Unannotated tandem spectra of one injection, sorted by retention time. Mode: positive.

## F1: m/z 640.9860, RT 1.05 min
331.957 40%
350.424 49%
365.957 54%
367.006 49%
505.019 40%
513.150 51%
577.922 41%
602.026 57%
623.040 56%
640.992 100%

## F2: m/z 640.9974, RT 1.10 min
215.052 18%
331.861 24%
384.455 15%
510.094 19%
532.946 13%
541.997 22%
602.018 39%
602.068 18%
603.178 15%
640.999 100%

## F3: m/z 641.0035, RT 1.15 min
177.974 22%
356.921 20%
424.885 19%
476.913 16%
522.016 17%
553.014 16%
602.016 31%
622.025 40%
624.185 23%
641.006 100%

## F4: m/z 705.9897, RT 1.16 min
247.016 10%
497.998 10%
502.984 8%
508.993 9%
556.474 11%
582.015 10%
592.422 11%
619.049 9%
644.011 100%
645.011 21%

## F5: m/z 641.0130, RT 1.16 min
112.998 18%
300.828 16%
327.100 19%
413.979 19%
437.005 26%
510.920 18%
540.000 18%
542.928 26%
602.021 100%
603.051 19%

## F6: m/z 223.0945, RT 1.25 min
119.003 6%
168.104 7%
188.976 6%
195.995 6%
202.022 7%
205.084 10%
207.149 8%
215.058 10%
216.972 7%
223.096 100%

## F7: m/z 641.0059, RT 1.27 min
286.906 24%
368.020 26%
478.352 27%
504.527 33%
505.021 27%
519.149 35%
536.595 27%
602.008 34%
603.034 39%
640.998 100%

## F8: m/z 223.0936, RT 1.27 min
150.035 5%
180.998 6%
195.122 7%
205.097 6%
223.095 100%

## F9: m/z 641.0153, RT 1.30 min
268.848 27%
327.995 27%
328.041 39%
346.998 39%
523.974 33%
550.938 39%
582.023 32%
602.005 100%
617.963 32%
641.009 69%

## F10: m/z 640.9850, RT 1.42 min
268.992 17%
339.919 17%
402.940 17%
447.979 20%
479.999 17%
522.015 20%
536.596 17%
582.016 21%
602.023 100%
622.039 30%

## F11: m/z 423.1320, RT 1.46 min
123.043 33%
139.040 45%
165.059 16%
197.006 9%
207.063 9%
208.076 9%
273.071 9%
291.085 100%
292.090 22%
298.076 11%

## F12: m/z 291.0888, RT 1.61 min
123.045 51%
124.049 10%
139.038 100%
147.048 25%
148.042 11%
161.050 10%
165.058 36%
169.049 9%
207.063 15%
291.086 22%

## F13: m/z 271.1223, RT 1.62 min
127.886 7%
139.038 12%
150.895 8%
156.010 7%
200.998 7%
202.041 6%
228.108 17%
231.046 7%
234.107 7%
271.121 100%

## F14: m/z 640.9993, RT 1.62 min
186.962 31%
245.952 30%
310.939 36%
334.869 31%
405.081 39%
464.481 38%
482.544 32%
546.137 31%
582.022 62%
640.998 100%

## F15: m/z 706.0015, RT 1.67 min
407.920 6%
527.066 6%
529.919 6%
571.975 6%
602.015 14%
616.052 6%
622.033 7%
644.012 100%
645.010 11%
646.010 6%

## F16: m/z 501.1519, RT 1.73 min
203.050 84%
255.940 75%
285.124 67%
332.078 78%
346.984 100%
377.976 69%
422.866 67%
454.013 69%
457.078 69%
477.437 69%

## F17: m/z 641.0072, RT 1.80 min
187.049 19%
254.928 21%
371.929 25%
432.973 19%
481.068 22%
539.590 19%
602.022 48%
603.023 32%
605.098 21%
641.003 100%

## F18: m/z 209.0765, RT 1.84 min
97.062 39%
125.095 57%
139.072 54%
153.087 35%
156.030 100%
175.114 48%
176.027 48%
184.972 43%
185.005 78%

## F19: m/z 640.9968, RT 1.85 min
207.046 19%
212.914 21%
266.932 20%
273.045 29%
301.022 23%
308.940 27%
322.968 21%
456.196 22%
602.025 48%
641.001 100%

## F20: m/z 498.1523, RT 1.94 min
133.050 60%
154.062 43%
185.081 100%
206.051 32%
210.088 42%
227.061 30%
251.019 32%
252.132 30%
270.037 28%
417.095 42%

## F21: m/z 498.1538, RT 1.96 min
115.038 35%
177.014 41%
185.084 100%
194.056 38%
243.056 35%
250.064 38%
251.124 70%
282.100 35%
429.905 40%
498.153 52%

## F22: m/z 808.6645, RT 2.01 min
185.080 16%
351.101 13%
377.073 10%
498.156 100%
498.655 76%
499.150 42%
501.150 24%
517.127 14%
622.044 12%
644.012 16%

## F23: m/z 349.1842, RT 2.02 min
82.045 1%
127.040 1%
170.994 1%
185.080 30%
186.083 3%
187.092 2%
191.042 2%
259.070 3%
293.117 1%
349.184 100%

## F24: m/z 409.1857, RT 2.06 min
158.957 9%
159.028 8%
227.016 10%
231.070 8%
233.077 7%
267.142 8%
365.152 10%
366.154 8%
393.122 10%
409.186 100%

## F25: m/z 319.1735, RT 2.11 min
130.933 7%
144.038 9%
149.011 7%
183.017 14%
222.082 8%
227.140 9%
235.184 10%
289.068 9%
317.195 7%
319.175 100%

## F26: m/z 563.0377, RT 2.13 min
156.017 6%
293.014 100%
294.011 10%
295.013 11%
311.028 5%
363.006 6%

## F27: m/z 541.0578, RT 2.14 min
156.012 26%
157.012 11%
157.039 9%
269.132 11%
269.905 9%
271.034 100%
272.033 19%
279.121 9%
345.004 10%
363.027 11%

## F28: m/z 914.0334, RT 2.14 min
275.152 7%
293.012 100%
294.015 15%
295.005 10%
356.105 7%
472.958 7%
538.007 7%
644.015 9%
650.421 8%
803.784 13%

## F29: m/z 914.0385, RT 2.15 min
272.042 11%
285.003 12%
293.015 100%
294.013 18%
553.692 10%
560.467 11%
644.025 16%
854.659 9%
904.563 12%
911.287 10%

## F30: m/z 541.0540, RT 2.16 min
116.024 5%
156.012 42%
271.033 100%
272.034 14%
363.008 5%
444.201 4%
480.127 4%
